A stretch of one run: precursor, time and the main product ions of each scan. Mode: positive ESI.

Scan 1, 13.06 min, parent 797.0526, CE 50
strong (>30%): 602.7605 686.6290 765.4401

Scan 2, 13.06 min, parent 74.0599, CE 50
strong (>30%): 46.0651
medium (5-30%): 74.0602

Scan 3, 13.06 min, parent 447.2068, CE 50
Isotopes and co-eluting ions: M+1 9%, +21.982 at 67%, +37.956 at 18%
strong (>30%): 82.9309 175.1166 208.0296 238.0486

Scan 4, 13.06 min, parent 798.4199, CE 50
strong (>30%): 110.0709 186.8339 333.3104 420.2379 636.4937 640.7151

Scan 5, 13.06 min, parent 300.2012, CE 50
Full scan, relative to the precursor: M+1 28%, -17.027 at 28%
strong (>30%): 61.4042 68.7333 79.3310 268.9701

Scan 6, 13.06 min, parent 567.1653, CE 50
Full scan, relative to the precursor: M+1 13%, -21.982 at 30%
strong (>30%): 82.3891 84.3233 94.0186 538.3830

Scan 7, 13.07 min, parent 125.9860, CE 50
strong (>30%): 108.0446
medium (5-30%): 42.0340 75.0947

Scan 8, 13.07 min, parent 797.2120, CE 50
strong (>30%): 1987.5381 3828.8062

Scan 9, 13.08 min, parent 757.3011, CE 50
strong (>30%): 84.0807 86.0960 110.0715 308.2737
medium (5-30%): 101.8622 321.7079 347.7641 361.6654 451.9238

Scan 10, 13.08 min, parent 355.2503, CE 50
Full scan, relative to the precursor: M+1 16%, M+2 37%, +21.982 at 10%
strong (>30%): 52.0403 65.4985 89.4617 193.4595

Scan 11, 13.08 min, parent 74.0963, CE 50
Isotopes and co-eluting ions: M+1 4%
strong (>30%): 74.0963
medium (5-30%): 46.0650

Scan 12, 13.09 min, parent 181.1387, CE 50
strong (>30%): 61.0589 74.0785
medium (5-30%): 121.0873 135.1142 164.1126 181.1390
weak (<5%): 75.0625 76.0941 117.1037

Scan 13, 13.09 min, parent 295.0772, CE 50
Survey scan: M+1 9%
strong (>30%): 59.1999 63.9076 95.8667 100.7960 134.1647 192.2647

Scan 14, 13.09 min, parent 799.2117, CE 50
strong (>30%): 84.0807 94.1276 110.0712 120.0809 129.1017 749.5542

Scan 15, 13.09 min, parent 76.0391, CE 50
strong (>30%): 60.4027 76.0392

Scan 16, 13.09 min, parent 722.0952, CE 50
strong (>30%): 113.8773 136.9338 233.2837 306.9488 429.2561 576.3965

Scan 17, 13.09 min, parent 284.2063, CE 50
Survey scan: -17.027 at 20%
strong (>30%): 63.8539 78.1923 88.7363 129.5492 163.7325 228.4109

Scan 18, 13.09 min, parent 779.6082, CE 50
strong (>30%): 447.6252 497.9087

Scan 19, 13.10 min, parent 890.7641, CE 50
strong (>30%): 435.8105 485.8092 506.0714 511.9050 525.2930 561.2035 565.3817 584.6530 589.0692 599.3650 645.3471 676.3651 677.1403 677.3688 700.3960 778.3893 871.5092 888.9998

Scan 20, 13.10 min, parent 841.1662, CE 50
strong (>30%): 841.4297 1054.5902 2466.1494 2636.9470 3627.3403 4998.3164

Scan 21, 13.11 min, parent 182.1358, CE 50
strong (>30%): 50.0024 74.0791 94.0648 124.0828 139.1224

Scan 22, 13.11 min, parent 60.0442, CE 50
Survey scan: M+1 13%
strong (>30%): 43.0178 60.0443
weak (<5%): 42.0337

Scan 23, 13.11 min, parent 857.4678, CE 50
strong (>30%): 110.0714 129.1023 314.0070 424.7718 579.8288

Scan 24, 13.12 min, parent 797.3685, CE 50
strong (>30%): 600.1330

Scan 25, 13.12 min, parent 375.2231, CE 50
strong (>30%): 100.0756 110.8679 117.1022 169.0974 228.8888 375.2248

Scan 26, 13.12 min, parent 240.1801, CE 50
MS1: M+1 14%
strong (>30%): 67.9895 91.3914 98.2860 165.2483

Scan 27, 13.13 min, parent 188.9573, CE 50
strong (>30%): 44.4290 46.1606 47.1834 59.4335 85.4795 106.9046 181.4143

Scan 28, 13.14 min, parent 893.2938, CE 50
strong (>30%): 110.0710
medium (5-30%): 94.3268 129.1023 144.2377 165.3252 261.5467 361.7277

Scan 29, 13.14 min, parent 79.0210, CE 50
strong (>30%): 79.0212
medium (5-30%): 63.9978

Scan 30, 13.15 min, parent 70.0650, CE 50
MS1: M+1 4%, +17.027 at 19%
strong (>30%): 70.0650
medium (5-30%): 63.9146

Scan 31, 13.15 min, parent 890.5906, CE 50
strong (>30%): 434.8430

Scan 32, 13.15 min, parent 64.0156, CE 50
strong (>30%): 43.0955 56.2847

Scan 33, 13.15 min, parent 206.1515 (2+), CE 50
strong (>30%): 84.0808 206.1523
medium (5-30%): 57.4986 61.1498 87.7034 105.8566 186.6812 228.4079

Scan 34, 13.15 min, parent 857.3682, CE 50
strong (>30%): 751.5660

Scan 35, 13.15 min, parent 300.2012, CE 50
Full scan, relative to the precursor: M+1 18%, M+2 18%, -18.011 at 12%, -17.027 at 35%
strong (>30%): 66.3289 93.8816 119.1557 183.0420

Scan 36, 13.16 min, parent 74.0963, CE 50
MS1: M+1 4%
strong (>30%): 74.0964
medium (5-30%): 46.0651

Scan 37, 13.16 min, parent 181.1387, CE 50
strong (>30%): 61.0587 74.0784
medium (5-30%): 76.0943 121.0870 135.1144 181.1391

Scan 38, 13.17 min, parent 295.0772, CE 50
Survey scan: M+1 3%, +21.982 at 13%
strong (>30%): 79.0158 94.0265 106.0992 130.1751 137.9453 271.8895

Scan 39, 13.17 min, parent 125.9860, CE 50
strong (>30%): 108.0444
medium (5-30%): 53.9114 80.0501

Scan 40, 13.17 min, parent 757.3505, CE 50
strong (>30%): 84.0805 110.0714
medium (5-30%): 86.0964 129.1022

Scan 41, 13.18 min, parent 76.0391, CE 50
strong (>30%): 41.0938 58.8486 61.4620 70.9480 76.0393

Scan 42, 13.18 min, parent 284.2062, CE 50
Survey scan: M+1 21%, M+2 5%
strong (>30%): 57.1150 74.4974 74.9932 184.2975 228.4174

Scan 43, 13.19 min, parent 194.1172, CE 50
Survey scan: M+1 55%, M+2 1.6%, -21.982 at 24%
strong (>30%): 135.0440 194.1174
medium (5-30%): 58.0652 107.0495

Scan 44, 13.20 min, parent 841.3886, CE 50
strong (>30%): 486.8525 831.2529

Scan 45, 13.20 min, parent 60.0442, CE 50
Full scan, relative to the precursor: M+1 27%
strong (>30%): 43.0178 60.0443
weak (<5%): 42.0336 46.0323

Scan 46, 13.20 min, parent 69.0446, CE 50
strong (>30%): 69.0447
medium (5-30%): 44.5351 51.1053 55.1252 58.0473

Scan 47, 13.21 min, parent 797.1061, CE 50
strong (>30%): 407.7831 428.5901 434.1935 442.3654 443.7213 449.5811 543.3578 587.2477 613.3189 635.3945 680.0928 683.8055

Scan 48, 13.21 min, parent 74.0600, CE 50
strong (>30%): 46.0651
medium (5-30%): 74.0602

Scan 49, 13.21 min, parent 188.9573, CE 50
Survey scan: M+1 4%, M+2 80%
strong (>30%): 48.5335 106.9047 129.4434 141.1926 148.5837

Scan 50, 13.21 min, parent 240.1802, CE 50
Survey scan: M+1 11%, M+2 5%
strong (>30%): 61.6486 87.5805 97.0762 195.7169

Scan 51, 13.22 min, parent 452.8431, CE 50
strong (>30%): 176.8998 256.8907

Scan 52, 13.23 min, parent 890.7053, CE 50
strong (>30%): 841.9222

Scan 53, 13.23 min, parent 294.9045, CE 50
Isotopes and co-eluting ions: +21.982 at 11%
strong (>30%): 75.8848 95.1165 171.2009 271.8889

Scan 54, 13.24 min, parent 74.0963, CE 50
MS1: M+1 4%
strong (>30%): 74.0963
medium (5-30%): 46.0650

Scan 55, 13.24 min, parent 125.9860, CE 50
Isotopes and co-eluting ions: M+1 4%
strong (>30%): 108.0442
medium (5-30%): 80.0493 84.9600

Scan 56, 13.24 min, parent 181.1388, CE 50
strong (>30%): 74.0785 181.1391
medium (5-30%): 61.0592 98.0697

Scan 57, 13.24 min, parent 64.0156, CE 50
strong (>30%): 41.6618 43.0331 43.6270 48.5014 59.5506

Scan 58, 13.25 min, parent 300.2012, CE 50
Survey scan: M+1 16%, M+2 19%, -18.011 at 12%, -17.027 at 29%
strong (>30%): 85.0765 89.0598 163.9557 198.9590

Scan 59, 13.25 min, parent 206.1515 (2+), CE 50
strong (>30%): 206.1519
medium (5-30%): 50.9101 57.5968 58.0650 58.4775 60.6391 63.8731 66.1484 84.0806 85.9844 102.9409 217.4986 242.2924 275.7630

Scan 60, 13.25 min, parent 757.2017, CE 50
strong (>30%): 84.0809 86.0963 110.0718 120.0810 129.1023 423.0992
medium (5-30%): 189.9425

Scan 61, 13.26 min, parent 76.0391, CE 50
strong (>30%): 59.0955 59.2073 65.0637 70.1966 71.0098 76.0393

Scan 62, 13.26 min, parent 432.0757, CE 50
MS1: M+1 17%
strong (>30%): 51.2428 60.3857 63.4143 66.3803 69.8147 74.9362 108.0312 118.4078 217.4454

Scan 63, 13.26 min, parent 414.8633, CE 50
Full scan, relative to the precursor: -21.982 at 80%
strong (>30%): 91.7479 128.7514 155.0526

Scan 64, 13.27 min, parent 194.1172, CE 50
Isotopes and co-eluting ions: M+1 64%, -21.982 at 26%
strong (>30%): 58.0650 135.0440 194.1174
medium (5-30%): 107.0491

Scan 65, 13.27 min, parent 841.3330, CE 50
strong (>30%): 403.7107 481.6364 510.2983 523.7692 836.9537

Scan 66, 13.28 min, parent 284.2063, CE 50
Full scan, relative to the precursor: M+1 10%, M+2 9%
strong (>30%): 83.6088 100.4726 208.8853

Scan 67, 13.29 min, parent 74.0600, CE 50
strong (>30%): 46.0651
medium (5-30%): 74.0602

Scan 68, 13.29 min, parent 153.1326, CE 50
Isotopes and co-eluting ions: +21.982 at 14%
strong (>30%): 89.0974
medium (5-30%): 59.3251 65.2796 84.2312 136.1065

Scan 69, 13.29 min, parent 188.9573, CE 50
strong (>30%): 68.6751 98.3866 106.9050 112.7982 147.6592 153.6830 180.9244

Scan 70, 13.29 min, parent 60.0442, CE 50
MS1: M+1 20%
strong (>30%): 43.0178 60.0443
weak (<5%): 42.0337 47.7924

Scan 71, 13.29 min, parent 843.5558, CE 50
strong (>30%): 110.0714 120.0807
medium (5-30%): 100.9091 129.1021

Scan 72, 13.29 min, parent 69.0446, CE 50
strong (>30%): 69.0445

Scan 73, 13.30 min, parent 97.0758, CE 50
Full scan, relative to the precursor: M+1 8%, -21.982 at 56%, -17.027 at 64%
strong (>30%): 97.0758
medium (5-30%): 88.8164

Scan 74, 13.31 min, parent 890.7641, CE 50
strong (>30%): 749.4390

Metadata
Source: Homo sapiens (uninfected)
Acquired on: Thermo Orbitrap Exploris 240
This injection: dose: 41 µM; health: uninfected; time: 12 h; material: red blood cells; chromatography: HILIC; Atlantis Premier BEH Z-HILIC (100 x 2.1mm, 1.7um)
Study: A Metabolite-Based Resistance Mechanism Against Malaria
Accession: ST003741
